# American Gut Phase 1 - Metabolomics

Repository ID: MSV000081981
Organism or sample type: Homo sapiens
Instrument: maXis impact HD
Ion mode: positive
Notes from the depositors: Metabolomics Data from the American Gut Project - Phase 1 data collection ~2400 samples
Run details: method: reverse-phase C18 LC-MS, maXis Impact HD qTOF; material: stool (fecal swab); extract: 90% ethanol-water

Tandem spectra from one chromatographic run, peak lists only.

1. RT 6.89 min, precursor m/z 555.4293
89.060 [34]
133.087 [35]
255.232 [1000]
256.236 [188]
537.401 [142]
538.404 [51]
555.430 [54]

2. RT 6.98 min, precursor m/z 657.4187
89.061 [18]
118.895 [11]
121.064 [10]
133.085 [26]
199.132 [62]
200.135 [10]
215.127 [46]
221.130 [10]
227.132 [11]
227.203 [17]
228.204 [14]
240.118 [11]
241.108 [14]
255.235 [10]
331.168 [15]
339.242 [14]
403.194 [23]
417.185 [12]
417.213 [15]
431.232 [13]
445.239 [11]
503.285 [73]
504.293 [20]
519.276 [100]
520.275 [16]
654.464 [18]
655.401 [13]
657.420 [1000]

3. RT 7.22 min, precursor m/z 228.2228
83.085 [1000]
117.933 [397]
167.088 [294]
181.950 [603]
199.961 [456]
205.011 [441]
211.205 [309]
212.240 [309]

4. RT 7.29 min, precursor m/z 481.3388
87.044 [40]
89.060 [237]
102.066 [50]
121.100 [49]
133.085 [131]
177.113 [107]
283.264 [1000]
284.268 [130]
285.272 [33]
415.260 [35]
479.281 [37]
479.334 [133]

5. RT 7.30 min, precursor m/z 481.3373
80.055 [53]
89.060 [272]
133.085 [166]
155.103 [32]
177.112 [136]
221.138 [31]
240.246 [33]
283.264 [1000]
284.267 [271]

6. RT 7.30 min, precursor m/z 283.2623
89.058 [61]
96.088 [102]
97.063 [58]
123.081 [68]
133.085 [72]
149.118 [55]
153.132 [89]
171.138 [68]
203.889 [82]
247.233 [61]
249.914 [92]
250.910 [78]
259.875 [65]
265.253 [82]
281.244 [72]
281.287 [89]
283.266 [1000]

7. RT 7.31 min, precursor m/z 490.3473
87.045 [31]
89.061 [127]
133.086 [78]
166.093 [34]
188.105 [30]
239.239 [37]
255.234 [50]
283.263 [1000]
284.268 [136]
488.295 [35]

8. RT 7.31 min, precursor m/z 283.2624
85.029 [71]
95.087 [154]
97.065 [74]
101.061 [74]
109.103 [83]
169.165 [117]
205.120 [66]
220.199 [66]
259.897 [51]
265.250 [94]
283.265 [1000]

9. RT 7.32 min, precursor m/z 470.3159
85.101 [32]
89.061 [157]
133.088 [85]
239.240 [67]
283.264 [1000]
284.265 [211]
468.805 [30]

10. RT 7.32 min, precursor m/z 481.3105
87.044 [36]
89.060 [240]
133.086 [242]
177.113 [143]
221.138 [50]
239.238 [31]
283.264 [981]
284.265 [211]
285.269 [51]
481.307 [1000]

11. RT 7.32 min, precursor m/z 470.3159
89.060 [80]
95.086 [30]
123.117 [39]
133.087 [67]
166.093 [38]
239.236 [62]
240.243 [32]
283.263 [1000]
284.267 [193]
333.189 [36]
470.315 [59]

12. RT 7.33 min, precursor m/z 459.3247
80.057 [36]
87.044 [35]
89.059 [205]
133.086 [225]
175.094 [30]
177.113 [71]
239.236 [37]
283.263 [1000]
284.265 [216]
457.354 [42]

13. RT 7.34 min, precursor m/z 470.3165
89.060 [87]
133.085 [60]
210.120 [31]
239.235 [69]
283.263 [1000]
284.267 [222]
285.268 [42]

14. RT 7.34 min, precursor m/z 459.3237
87.044 [46]
89.060 [214]
133.087 [222]
177.113 [142]
283.264 [1000]
284.267 [176]
285.270 [47]

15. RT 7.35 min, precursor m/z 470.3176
83.087 [38]
85.101 [62]
89.061 [64]
109.101 [39]
123.119 [46]
133.084 [66]
188.105 [51]
239.242 [68]
283.264 [1000]
284.270 [249]
285.274 [79]
470.316 [31]

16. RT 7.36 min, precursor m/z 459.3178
81.070 [44]
85.102 [31]
87.045 [36]
89.060 [258]
127.149 [33]
131.075 [32]
133.087 [228]
155.091 [40]
171.138 [38]
177.117 [60]
199.166 [38]
221.237 [35]
239.236 [56]
265.165 [32]
283.263 [1000]
284.265 [174]
310.308 [32]
457.361 [59]

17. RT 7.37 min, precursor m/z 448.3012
83.088 [40]
85.100 [57]
98.984 [97]
108.089 [40]
116.995 [117]
123.119 [37]
133.084 [55]
139.145 [37]
157.158 [42]
171.141 [57]
178.095 [52]
183.177 [100]
188.105 [55]
191.181 [45]
210.119 [58]
212.153 [39]
217.109 [63]
219.125 [39]
239.243 [93]
254.147 [45]
255.233 [58]
283.176 [52]
283.264 [1000]
284.274 [201]
351.753 [40]
377.226 [76]
408.929 [39]
434.142 [42]

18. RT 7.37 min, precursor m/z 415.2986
81.069 [88]
83.086 [37]
85.103 [56]
89.061 [299]
91.063 [35]
95.086 [35]
99.117 [31]
109.104 [53]
125.137 [31]
133.085 [409]
134.088 [73]
177.111 [148]
178.123 [52]
220.246 [33]
221.147 [56]
233.189 [34]
235.248 [37]
239.241 [91]
240.243 [52]
265.171 [71]
275.282 [35]
276.756 [33]
283.264 [1000]
284.270 [172]
286.169 [42]
310.320 [31]
355.285 [95]

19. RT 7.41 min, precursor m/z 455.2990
87.040 [62]
95.086 [67]
109.105 [64]
141.045 [57]
143.075 [69]
144.033 [76]
307.205 [48]
321.283 [57]
439.351 [69]
453.309 [44]
453.346 [83]
455.301 [1000]

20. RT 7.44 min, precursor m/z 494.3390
89.061 [61]
91.067 [43]
99.047 [45]
109.105 [52]
115.075 [37]
121.079 [37]
131.071 [49]
133.085 [62]
147.099 [94]
149.131 [43]
155.100 [40]
166.088 [46]
175.151 [43]
177.112 [54]
190.119 [39]
213.157 [37]
215.973 [43]
256.240 [65]
283.266 [1000]
284.267 [280]
285.276 [68]
285.349 [52]
297.210 [42]
309.275 [198]
310.282 [67]
330.393 [83]
351.252 [49]
364.271 [49]

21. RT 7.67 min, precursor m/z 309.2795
83.087 [58]
99.077 [50]
114.054 [56]
120.081 [56]
122.104 [101]
124.087 [58]
140.072 [66]
149.132 [36]
151.146 [76]
209.116 [52]
218.868 [36]
309.281 [1000]

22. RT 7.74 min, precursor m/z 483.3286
85.064 [78]
87.048 [62]
89.062 [133]
111.084 [67]
124.087 [78]
155.072 [49]
177.117 [73]
199.170 [40]
202.990 [44]
229.131 [42]
284.170 [64]
301.306 [91]
343.054 [58]
343.297 [42]
363.316 [38]
365.281 [44]
370.245 [42]
423.347 [42]
437.246 [51]
440.744 [38]
469.381 [40]
480.301 [47]
480.398 [53]
480.475 [69]
481.280 [82]
481.347 [862]
481.441 [51]
483.327 [1000]

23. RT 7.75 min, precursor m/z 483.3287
86.101 [32]
87.044 [30]
89.062 [42]
103.072 [43]
120.089 [36]
143.085 [35]
149.130 [38]
177.103 [33]
214.138 [74]
227.198 [62]
237.109 [30]
243.205 [39]
297.276 [35]
315.297 [43]
333.095 [45]
393.198 [43]
409.757 [32]
458.479 [52]
481.285 [95]
481.349 [1000]
483.333 [938]

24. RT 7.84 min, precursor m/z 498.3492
85.101 [32]
89.060 [160]
102.068 [31]
131.069 [31]
133.086 [200]
177.111 [263]
178.116 [39]
199.127 [30]
221.144 [67]
311.294 [1000]
312.299 [347]
495.323 [43]
495.820 [41]
496.310 [42]
498.349 [127]

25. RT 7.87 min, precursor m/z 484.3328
89.059 [120]
95.083 [46]
109.103 [60]
133.084 [104]
149.130 [39]
166.092 [64]
173.152 [31]
175.131 [32]
188.103 [56]
227.203 [36]
265.157 [40]
267.268 [80]
268.270 [34]
311.294 [1000]
312.295 [195]
313.257 [34]
378.219 [32]
437.234 [36]
471.294 [34]

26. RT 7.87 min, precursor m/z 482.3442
89.061 [51]
123.119 [45]
133.086 [82]
177.107 [58]
267.270 [72]
311.295 [1000]
312.303 [185]
377.212 [41]
480.293 [39]

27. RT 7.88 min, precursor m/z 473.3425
89.059 [192]
117.090 [32]
133.087 [125]
143.107 [33]
177.113 [118]
311.295 [1000]
312.299 [297]

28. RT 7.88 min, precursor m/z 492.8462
81.070 [40]
87.046 [36]
89.060 [95]
131.071 [32]
133.086 [202]
177.114 [82]
311.295 [1000]
312.299 [187]

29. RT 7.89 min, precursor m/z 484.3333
83.085 [33]
89.059 [53]
95.087 [31]
115.113 [45]
123.118 [44]
133.085 [75]
166.091 [52]
177.112 [71]
267.268 [70]
311.295 [1000]
312.299 [259]
313.301 [43]
351.201 [35]

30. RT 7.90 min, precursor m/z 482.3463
85.101 [43]
87.044 [49]
89.060 [134]
123.120 [36]
133.085 [97]
144.075 [53]
175.096 [33]
177.109 [78]
188.104 [47]
254.143 [45]
267.272 [54]
311.250 [38]
311.296 [1000]
312.303 [193]
313.301 [41]
463.361 [38]
463.402 [105]

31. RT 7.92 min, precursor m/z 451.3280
81.072 [57]
83.086 [64]
87.043 [34]
89.060 [275]
95.086 [48]
109.099 [44]
131.070 [95]
133.087 [292]
177.112 [203]
221.139 [55]
265.162 [33]
283.179 [31]
309.186 [34]
311.296 [1000]
312.294 [93]
449.330 [31]

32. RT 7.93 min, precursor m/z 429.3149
85.102 [35]
87.045 [70]
89.060 [434]
97.103 [85]
111.116 [41]
133.088 [314]
168.104 [52]
171.136 [78]
177.113 [138]
199.169 [56]
223.150 [36]
227.200 [33]
228.200 [40]
267.266 [100]
270.287 [31]
311.253 [59]
311.292 [1000]
312.296 [173]
327.201 [33]
426.779 [70]
427.311 [36]

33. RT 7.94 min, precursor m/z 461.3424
113.056 [32]
133.086 [91]
179.154 [33]
263.182 [36]
270.713 [43]
283.264 [1000]
284.269 [252]
311.291 [142]
341.278 [33]

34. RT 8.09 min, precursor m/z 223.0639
135.046 [347]
143.117 [307]
153.003 [373]
155.974 [347]
156.977 [307]
159.948 [333]
169.939 [267]
172.999 [240]
178.988 [320]
200.972 [747]
209.019 [267]
223.066 [1000]

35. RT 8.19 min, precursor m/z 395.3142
142.122 [85]
187.110 [85]
311.186 [71]
365.194 [54]
379.325 [82]
393.209 [105]
393.307 [109]
393.350 [85]
393.373 [82]
395.311 [1000]

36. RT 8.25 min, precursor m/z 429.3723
83.089 [71]
95.083 [91]
109.101 [88]
117.085 [58]
146.112 [85]
149.096 [115]
164.084 [55]
165.092 [492]
165.162 [69]
173.139 [107]
176.089 [60]
176.109 [55]
181.195 [58]
186.109 [82]
191.108 [96]
213.010 [63]
215.144 [60]
219.135 [195]
221.133 [71]
233.156 [115]
259.176 [82]
331.233 [58]
348.788 [82]
381.310 [69]
411.367 [110]
427.218 [63]
427.303 [220]
429.377 [1000]

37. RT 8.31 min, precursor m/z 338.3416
85.064 [333]
86.062 [562]
97.101 [1000]
100.074 [421]
109.104 [527]
111.117 [316]
115.093 [421]
124.112 [579]
125.134 [456]
128.109 [439]
137.135 [755]
138.054 [456]
139.114 [298]
142.123 [474]
155.054 [562]
156.137 [860]
175.087 [579]
179.143 [439]
191.184 [562]
281.158 [649]
296.295 [386]
321.309 [825]
322.321 [790]
333.973 [684]

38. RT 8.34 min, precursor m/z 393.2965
103.022 [46]
109.102 [142]
114.126 [51]
121.029 [51]
123.119 [45]
148.903 [32]
148.986 [40]
149.022 [1000]
150.028 [167]
151.031 [43]
167.033 [147]
168.037 [62]
199.167 [43]
203.179 [34]
215.157 [37]
233.226 [68]
268.286 [36]
281.156 [43]
288.001 [31]
336.813 [31]
373.337 [36]
391.192 [79]
391.351 [51]
393.300 [545]

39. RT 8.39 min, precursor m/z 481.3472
89.061 [44]
103.035 [48]
109.103 [31]
175.134 [48]
199.170 [44]
208.174 [46]
212.175 [46]
228.203 [48]
231.008 [42]
240.042 [38]
241.080 [35]
284.819 [38]
343.167 [57]
363.328 [40]
381.184 [60]
414.365 [37]
419.224 [35]
423.042 [55]
423.366 [69]
461.366 [38]
465.343 [37]
481.349 [1000]

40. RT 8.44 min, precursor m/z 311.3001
82.070 [37]
83.087 [65]
87.043 [65]
99.077 [63]
113.095 [44]
184.114 [85]
208.132 [44]
209.120 [33]
268.307 [43]
311.296 [1000]

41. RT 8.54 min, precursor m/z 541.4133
87.046 [291]
100.074 [176]
117.091 [284]
123.124 [318]
133.105 [223]
145.096 [203]
165.088 [243]
186.120 [203]
213.154 [149]
256.265 [155]
282.280 [209]
283.172 [236]
283.223 [223]
283.278 [1000]
284.181 [209]
285.303 [236]
291.214 [236]
312.325 [203]
357.050 [176]
372.115 [149]
476.844 [182]
477.174 [223]
538.098 [209]
538.374 [230]
538.449 [182]
539.265 [230]
539.334 [155]
539.393 [169]

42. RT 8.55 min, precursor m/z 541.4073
87.042 [45]
109.098 [51]
145.058 [45]
161.137 [47]
171.139 [51]
188.153 [50]
205.130 [64]
219.055 [47]
227.092 [40]
227.192 [70]
232.125 [48]
233.172 [54]
280.908 [45]
282.280 [61]
283.283 [82]
285.224 [44]
299.316 [50]
301.311 [72]
313.300 [50]
339.284 [53]
362.796 [40]
376.054 [45]
429.374 [51]
504.304 [44]
539.279 [53]
539.408 [170]
539.544 [48]
541.408 [1000]

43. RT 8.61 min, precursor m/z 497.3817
83.088 [34]
85.102 [32]
98.985 [187]
100.084 [29]
109.099 [36]
111.115 [24]
123.115 [55]
153.161 [38]
163.108 [32]
173.016 [37]
174.105 [26]
242.154 [42]
253.255 [37]
255.225 [46]
267.168 [24]
283.183 [36]
294.853 [29]
320.211 [29]
386.381 [33]
422.245 [34]
434.335 [26]
453.289 [37]
457.344 [29]
473.258 [36]
495.320 [26]
495.405 [38]
495.543 [45]
497.381 [1000]

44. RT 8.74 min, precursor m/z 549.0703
99.079 [98]
115.077 [103]
117.092 [935]
118.095 [50]
119.089 [75]
131.088 [73]
133.082 [92]
137.108 [155]
146.115 [228]
173.114 [63]
175.132 [450]
176.142 [123]
198.830 [50]
199.168 [713]
200.173 [176]
227.201 [1000]
228.205 [128]
233.174 [134]
292.217 [75]
299.296 [50]
310.303 [54]
311.293 [146]
363.318 [71]
367.260 [56]
528.035 [88]
532.431 [67]
546.506 [69]
547.477 [59]

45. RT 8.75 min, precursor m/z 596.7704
86.061 [595]
87.046 [325]
99.078 [225]
117.054 [254]
117.092 [1000]
118.094 [121]
121.028 [98]
131.099 [177]
144.103 [251]
175.131 [302]
186.134 [192]
227.201 [559]
229.128 [104]
233.173 [112]
244.168 [104]
251.190 [154]
255.227 [127]
279.180 [101]
290.949 [101]
309.958 [115]
310.316 [121]
311.319 [166]
312.296 [127]
324.239 [124]
369.325 [130]
415.087 [101]
594.361 [121]
594.605 [145]

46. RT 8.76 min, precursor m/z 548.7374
87.044 [41]
97.098 [60]
99.082 [126]
101.100 [48]
108.086 [80]
114.091 [81]
115.079 [70]
117.091 [1000]
118.094 [154]
146.112 [286]
171.139 [335]
175.133 [876]
176.130 [59]
204.158 [93]
227.197 [139]
233.171 [379]
234.184 [59]
255.226 [184]
256.227 [84]
273.206 [107]
282.274 [55]
291.213 [82]
296.257 [54]
309.228 [63]
312.308 [65]
339.329 [45]
349.261 [59]
545.371 [65]

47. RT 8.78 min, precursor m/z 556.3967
81.031 [83]
81.071 [80]
85.098 [51]
87.045 [49]
97.094 [68]
99.085 [100]
108.085 [47]
115.076 [76]
116.077 [54]
117.091 [610]
118.096 [51]
134.121 [46]
140.009 [49]
175.132 [247]
186.125 [130]
191.214 [54]
204.160 [86]
227.198 [163]
233.177 [136]
234.175 [53]
263.020 [49]
291.213 [186]
292.239 [59]
302.712 [73]
429.309 [66]
545.356 [49]
553.408 [1000]
554.406 [493]

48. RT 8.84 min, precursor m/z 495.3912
98.985 [1000]
99.117 [33]
100.086 [49]
111.119 [45]
116.995 [53]
151.090 [41]
155.012 [38]
157.107 [56]
157.129 [41]
163.155 [33]
203.131 [44]
229.048 [34]
240.153 [38]
240.206 [41]
256.210 [33]
256.245 [33]
267.170 [236]
277.223 [52]
321.834 [49]
407.189 [37]
410.044 [48]
435.359 [206]
436.377 [97]
457.344 [57]
466.497 [35]
493.221 [44]
493.359 [34]
493.555 [55]

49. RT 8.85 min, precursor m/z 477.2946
98.984 [1000]
116.994 [117]
267.172 [212]
365.175 [31]
421.234 [45]
435.363 [216]
436.363 [38]

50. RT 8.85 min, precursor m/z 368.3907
131.070 [86]
136.042 [49]
200.193 [65]
223.164 [49]
242.243 [65]
256.260 [52]
268.971 [91]
271.127 [57]
350.325 [109]
355.062 [44]
368.391 [1000]

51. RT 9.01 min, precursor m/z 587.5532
78.063 [36]
87.047 [36]
98.983 [104]
117.090 [152]
125.987 [39]
133.087 [58]
134.090 [39]
135.104 [44]
142.089 [36]
147.953 [42]
154.125 [77]
155.127 [36]
175.134 [81]
227.198 [85]
237.133 [59]
255.229 [81]
319.129 [79]
321.124 [38]
326.704 [40]
393.966 [40]
419.237 [83]
423.328 [39]
475.994 [117]
558.024 [109]
585.056 [44]
585.403 [89]
585.469 [59]
587.549 [1000]
